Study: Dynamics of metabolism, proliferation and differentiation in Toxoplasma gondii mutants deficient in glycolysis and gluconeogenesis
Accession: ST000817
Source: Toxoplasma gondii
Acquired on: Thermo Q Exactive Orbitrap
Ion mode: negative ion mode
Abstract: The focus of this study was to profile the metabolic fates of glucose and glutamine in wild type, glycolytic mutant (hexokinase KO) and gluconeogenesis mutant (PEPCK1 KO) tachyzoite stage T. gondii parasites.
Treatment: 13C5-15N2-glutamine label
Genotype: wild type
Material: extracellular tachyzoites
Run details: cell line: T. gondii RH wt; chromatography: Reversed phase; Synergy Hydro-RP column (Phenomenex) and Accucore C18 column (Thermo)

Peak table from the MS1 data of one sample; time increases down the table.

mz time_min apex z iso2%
172.867 15.57 1.6e5 - -
325.275 15.57 8.9e4 - -
188.932 15.57 6.5e4 - -
362.194 15.57 4.5e4 - -
602.303 15.57 4.5e4 - -
416.075 15.57 3.5e4 - -
805.580 15.57 7.7e4 1 -
418.072 15.57 3.5e4 - -
306.859 15.57 3.5e4 - -
315.254 15.58 1.9e5 - -
241.144 15.58 7.4e4 - -
509.211 15.58 4.2e4 - -
540.191 15.58 4.0e4 - -
594.964 15.58 3.4e5 - -
237.091 15.58 1.4e5 - -
489.154 15.58 1.3e5 - -
258.916 15.58 9.6e4 - -
409.237 15.58 6.7e4 - -
493.148 15.58 4.0e4 - -
193.035 15.58 3.5e4 - -
612.332 15.59 3.5e5 1 -
436.284 15.59 6.1e4 - -
255.233 15.59 4.6e4 - -
227.129 15.59 4.1e4 - -
186.085 15.59 3.9e4 - -
374.328 15.59 3.7e4 - -
153.018 15.59 3.5e4 - -
548.163 15.60 1.2e5 - -
191.107 15.60 3.5e4 - -
464.279 15.60 1.7e5 1 -
333.135 15.60 1.1e5 - -
501.180 15.60 4.6e4 - -
595.968 15.60 4.2e4 - -
478.294 15.60 3.8e4 - -
832.608 15.61 1.0e5 - -
323.107 15.61 6.3e4 - -
510.206 15.61 5.9e4 - -
855.595 15.61 4.2e4 - -
201.076 15.61 4.0e4 - -
314.047 15.61 3.9e4 - -
220.147 15.61 1.2e5 - -
404.151 15.61 3.8e4 - -
238.931 15.61 3.6e4 - -
269.176 15.61 3.5e4 - -
116.927 15.61 2.5e5 - -
254.880 15.61 4.8e4 - -
316.258 15.61 3.9e4 - -
827.565 15.61 3.6e4 - -
590.338 15.62 7.4e4 - -
175.920 15.62 5.9e4 - -
860.694 15.62 5.6e4 - -
315.834 15.62 3.7e4 - -
596.294 15.62 3.4e4 - -
165.891 15.62 3.3e5 - -
129.055 15.62 1.4e5 - -
594.283 15.63 5.5e4 - -
209.833 15.63 4.6e4 - -
493.149 15.63 4.0e4 - -
617.166 15.63 3.7e4 - -
276.124 15.63 3.7e4 - -
309.207 15.63 3.6e4 - -
500.177 15.63 1.5e5 - -
810.527 15.63 4.6e4 - -
179.034 15.63 4.0e4 - -
135.044 15.63 3.6e4 - -
223.170 15.63 3.5e4 - -
312.172 15.64 4.1e4 - -
656.319 15.64 5.2e4 - -
830.593 15.65 1.6e5 - -
578.303 15.65 1.1e5 - -
185.949 15.65 8.6e4 - -
304.862 15.66 5.0e4 - -
743.400 15.66 4.3e4 - -
589.335 15.66 3.0e5 - -
113.060 15.66 5.0e4 - -
189.931 15.66 4.1e4 - -
215.128 15.66 4.1e4 - -
209.881 15.67 8.1e4 - -
448.303 15.67 4.7e4 - -
248.856 15.67 3.6e4 - -
404.151 15.67 3.5e4 - -
224.803 15.68 2.6e5 - -
237.091 15.68 1.3e5 - -
621.111 15.68 6.5e4 - -
512.160 15.68 3.7e4 - -
857.676 15.69 1.9e5 - -
447.300 15.69 1.3e5 - -
518.237 15.69 3.6e4 - -
790.520 15.69 3.6e4 - -
565.335 15.69 1.1e5 - -
327.233 15.69 4.9e4 - -
197.081 15.69 4.9e4 - -
853.579 15.69 4.0e4 - -
299.159 15.70 4.8e4 - -
912.571 15.70 3.9e4 - -
306.859 15.70 3.9e4 - -
540.330 15.70 3.5e4 - -
692.620 15.70 3.5e4 - -
180.989 15.70 3.4e4 - -
537.191 15.70 2.0e5 - -
780.491 15.70 7.3e4 1 109
501.180 15.70 5.0e4 - -
149.023 15.71 8.1e4 - -
513.154 15.71 7.5e4 - -
281.249 15.71 3.6e4 - -
572.293 15.72 3.0e5 - -
434.268 15.72 5.4e4 - -
554.302 15.72 3.7e4 - -
671.467 15.72 3.6e4 - -
257.176 15.72 3.5e4 - -
552.156 15.72 3.5e4 - -
564.332 15.72 3.1e5 - -
218.817 15.72 1.6e5 - -
437.268 15.72 1.4e5 - -
859.690 15.72 8.9e4 - -
521.186 15.72 5.1e4 - -
465.319 15.72 4.6e4 - -
857.520 15.72 3.9e4 - -
253.145 15.72 3.7e4 - -
277.145 15.73 2.2e5 - -
201.801 15.73 1.7e5 - -
285.207 15.73 1.3e5 - -
301.266 15.73 9.8e4 - -
193.086 15.73 5.9e4 - -
222.811 15.73 5.5e4 - -
256.822 15.73 5.2e4 - -
221.902 15.73 5.1e4 - -
186.085 15.73 3.4e4 - -
435.252 15.73 9.1e4 - -
577.361 15.73 4.3e4 - -
206.854 15.73 3.7e4 - -
244.851 15.74 2.1e5 - -
858.680 15.74 1.3e5 - -
365.140 15.74 8.8e4 - -
828.575 15.74 5.1e4 - -
181.852 15.74 4.5e4 - -
855.596 15.74 4.1e4 - -
312.255 15.74 4.1e4 - -
858.469 15.74 3.9e4 - -
158.846 15.74 2.4e5 - -
278.148 15.74 5.3e4 - -
570.284 15.74 4.3e4 - -
790.520 15.74 3.8e4 - -
166.050 15.74 4.3e4 - -
384.862 15.74 3.5e4 - -
169.885 15.74 3.4e4 - -
547.220 15.75 9.5e4 - -
533.156 15.75 5.3e4 - -
347.007 15.75 3.6e4 - -
300.263 15.75 1.5e5 - -
803.565 15.75 1.1e5 - -
237.186 15.75 6.1e4 - -
903.523 15.75 4.4e4 - -
306.859 15.75 4.1e4 - -
374.328 15.75 3.8e4 - -
261.813 15.75 3.7e4 - -
538.194 15.76 6.8e4 - -
267.857 15.76 3.6e4 - -
177.055 15.76 3.5e4 - -
846.680 15.76 5.3e4 - -
237.091 15.77 1.3e5 - -
626.140 15.77 4.1e4 - -
851.565 15.77 1.1e5 - -
360.258 15.77 7.5e4 - -
367.247 15.77 5.1e4 - -
541.187 15.77 4.8e4 - -
438.271 15.77 4.3e4 - -
141.055 15.77 4.1e4 - -
221.082 15.77 3.5e4 - -
845.677 15.78 9.4e4 - -
390.171 15.78 6.2e4 - -
621.334 15.78 5.0e4 - -
829.528 15.78 4.4e4 - -
103.919 15.78 3.5e4 - -
878.593 15.78 9.3e4 - -
162.019 15.78 3.8e4 - -
355.112 15.78 5.9e4 - -
360.222 15.79 7.5e4 - -
163.039 15.79 4.3e4 - -
549.165 15.79 3.9e4 - -
455.286 15.79 3.8e4 - -
116.927 15.80 2.8e5 - -
220.814 15.80 1.8e5 - -
225.149 15.80 4.5e4 - -
628.137 15.80 3.9e4 - -
141.018 15.80 4.0e4 - -
160.051 15.81 4.9e4 - -
293.140 15.81 4.6e4 - -
198.808 15.81 3.8e4 - -
228.879 15.81 5.3e4 - -
549.218 15.81 3.5e4 - -
166.050 15.82 3.7e4 - -
351.158 15.82 3.5e4 - -
351.231 15.82 5.7e4 - -
254.879 15.82 4.7e4 - -
225.113 15.82 4.5e4 - -
243.196 15.82 3.7e4 - -
228.846 15.82 3.6e4 - -
512.160 15.82 3.4e4 - -
230.876 15.83 6.6e4 - -
860.466 15.83 3.7e4 - -
232.873 15.83 3.5e4 - -
681.297 15.83 6.5e4 1 -
540.191 15.83 4.7e4 - -
809.519 15.83 3.8e4 - -
223.170 15.84 5.8e4 - -
316.192 15.84 5.3e4 - -
309.207 15.84 5.0e4 - -
671.467 15.84 3.6e4 - -
533.370 15.84 6.8e4 - -
827.565 15.84 3.5e4 - -
806.588 15.85 4.6e4 - -
432.973 15.85 4.4e4 - -
539.188 15.85 1.4e5 - -
511.157 15.85 1.2e5 - -
280.983 15.85 3.6e4 - -
573.296 15.86 7.5e4 - -
551.218 15.86 6.2e4 - -
211.134 15.86 5.1e4 - -
912.569 15.86 4.5e4 - -
371.255 15.86 4.4e4 - -
478.295 15.86 4.1e4 - -
552.156 15.86 4.0e4 - -
316.875 15.86 3.5e4 - -
167.034 15.86 3.4e4 - -
116.927 15.86 2.9e5 - -
248.845 15.86 6.9e4 - -
222.811 15.86 5.1e4 - -
269.176 15.86 4.5e4 - -
281.249 15.86 3.8e4 - -
225.061 15.86 3.7e4 - -
478.979 15.86 3.4e4 - -
196.811 15.86 3.4e4 - -
313.079 15.86 4.0e4 - -
854.592 15.87 8.3e4 - -
580.333 15.87 6.9e4 - -
248.856 15.87 4.1e4 - -
259.816 15.87 2.6e5 - -
601.311 15.87 4.9e4 - -
521.215 15.87 4.4e4 - -
371.244 15.87 4.1e4 - -
179.034 15.87 3.6e4 - -
552.274 15.88 2.7e5 1 -
622.309 15.88 2.1e5 - -
246.848 15.88 2.1e5 - -
226.801 15.88 1.8e5 - -
864.571 15.88 8.7e4 1 -
814.561 15.88 4.7e4 - -
509.211 15.88 4.2e4 - -
831.661 15.88 1.3e5 - -
852.575 15.88 9.2e4 - -
831.597 15.88 8.7e4 - -
826.561 15.88 7.3e4 - -
833.611 15.88 6.6e4 - -
464.850 15.88 4.5e4 - -
858.469 15.88 4.0e4 - -
510.206 15.88 3.7e4 - -
494.970 15.89 5.0e4 - -
903.524 15.89 4.2e4 - -
159.869 15.89 3.0e5 - -
639.277 15.89 6.1e4 - -
503.298 15.89 3.9e4 - -
658.267 15.89 3.6e4 - -
600.310 15.90 1.0e5 - -
141.091 15.90 4.6e4 - -
742.540 15.90 4.1e4 - -
943.510 15.90 3.7e4 - -
225.113 15.90 3.7e4 - -
621.111 15.90 3.7e4 - -
340.203 15.90 3.5e4 - -
526.315 15.90 8.9e4 - -
531.160 15.90 6.4e4 - -
186.085 15.90 3.4e4 - -
215.009 15.91 7.0e4 - -
267.857 15.91 4.4e4 - -
215.165 15.91 1.7e5 - -
291.160 15.92 1.5e5 - -
130.086 15.93 3.4e4 - -
614.347 15.93 2.5e5 1 -
525.304 15.93 1.6e5 - -
832.664 15.93 7.0e4 - -
671.269 15.93 5.0e4 - -
198.808 15.94 4.0e4 - -
569.366 15.94 3.6e4 - -
865.575 15.94 4.0e4 - -
422.268 15.95 9.2e4 - -
555.274 15.95 4.7e4 - -
290.140 15.95 1.4e5 - -
450.263 15.95 6.1e4 - -
788.547 15.96 1.2e5 - -
621.333 15.96 4.3e4 - -
127.014 15.96 4.3e4 - -
137.046 15.96 3.4e4 - -
863.564 15.96 1.6e5 - -
655.264 15.96 1.0e5 - -
657.261 15.96 4.3e4 - -
277.943 15.96 3.7e4 - -
261.813 15.96 3.5e4 - -
589.135 15.97 1.3e5 - -
229.181 15.97 8.5e4 - -
576.158 15.97 5.3e4 - -
810.528 15.97 4.9e4 - -
228.846 15.97 3.6e4 - -
735.518 15.97 3.5e4 - -
526.295 15.97 2.4e5 1 -
193.815 15.97 7.9e4 - -
338.271 15.97 6.3e4 - -
280.826 15.97 5.5e4 - -
285.244 15.97 4.4e4 - -
760.516 15.97 4.1e4 - -
306.919 15.97 4.0e4 - -
179.071 15.97 4.0e4 - -
570.122 15.98 3.6e5 - -
665.293 15.98 1.6e5 - -
292.156 15.98 1.2e5 - -
889.574 15.98 6.0e4 - -
617.166 15.98 5.6e4 - -
271.192 15.98 5.5e4 - -
344.244 15.98 4.4e4 - -
252.778 15.98 4.4e4 - -
853.579 15.98 4.2e4 - -
548.298 15.98 4.1e4 - -
943.509 15.98 4.0e4 - -
201.076 15.98 4.0e4 - -
199.133 15.98 3.8e4 - -
552.332 15.98 1.7e5 - -
600.325 15.98 5.0e4 - -
829.529 15.98 4.9e4 - -
850.561 15.99 1.8e5 - -
188.897 15.99 5.2e4 - -
433.162 15.99 4.9e4 - -
452.279 15.99 2.4e5 - -
776.553 15.99 8.4e4 - -
313.239 15.99 6.4e4 - -
596.261 15.99 3.8e4 - -
113.988 16.00 3.8e4 - -
351.158 16.00 3.5e4 - -
193.035 16.00 3.7e4 - -
534.357 16.01 7.0e4 - -
553.335 16.01 4.8e4 - -
211.134 16.01 3.7e4 - -
563.345 16.01 3.6e4 - -
628.137 16.01 3.6e4 - -
251.202 16.01 1.5e5 - -
248.856 16.01 3.8e4 - -
155.034 16.01 3.5e4 - -
656.268 16.02 3.5e4 - -
803.498 16.02 3.5e4 - -
615.168 16.02 7.1e4 - -
252.852 16.02 4.0e4 - -
277.010 16.02 3.6e4 - -
215.009 16.03 5.8e4 - -
345.186 16.03 8.1e4 - -
345.930 16.04 3.6e4 - -
879.596 16.05 6.0e4 - -
526.315 16.05 4.7e4 - -
345.132 16.05 4.0e4 - -
326.904 16.05 3.9e4 - -
186.085 16.05 3.6e4 - -
721.505 16.05 9.3e4 - -
125.023 16.05 3.8e4 - -
647.321 16.07 9.3e4 - -
285.207 16.07 8.5e4 - -
809.520 16.07 4.6e4 - -
281.249 16.07 4.1e4 - -
181.837 16.07 1.0e5 - -
248.856 16.07 4.1e4 - -
394.976 16.07 3.6e4 - -
215.092 16.07 3.5e4 - -
645.964 16.07 6.7e4 - -
321.174 16.07 5.5e4 - -
569.128 16.08 3.2e5 - -
704.304 16.08 5.4e4 - -
461.255 16.08 5.1e4 - -
626.140 16.08 4.3e4 - -
580.964 16.08 3.5e4 - -
141.018 16.08 3.5e4 - -
355.322 16.08 9.8e4 - -
283.192 16.08 7.8e4 - -
472.181 16.09 7.0e4 - -
316.948 16.09 3.4e4 - -
173.978 16.09 3.4e4 - -
183.834 16.09 3.9e4 - -
137.046 16.09 3.5e4 - -
521.275 16.09 3.5e4 - -
774.538 16.10 9.4e4 - -
123.910 16.10 5.8e4 - -
474.177 16.10 5.2e4 - -
895.949 16.10 4.1e4 - -
139.006 16.10 1.4e5 - -
418.300 16.10 6.4e4 - -
314.047 16.10 4.1e4 - -
225.149 16.10 3.5e4 - -
787.551 16.11 7.4e4 - -
666.297 16.11 5.9e4 - -
723.498 16.11 4.7e4 - -
296.890 16.11 3.5e4 - -
266.804 16.11 3.5e4 - -
761.535 16.11 3.0e5 1 -
748.523 16.11 1.5e5 - -
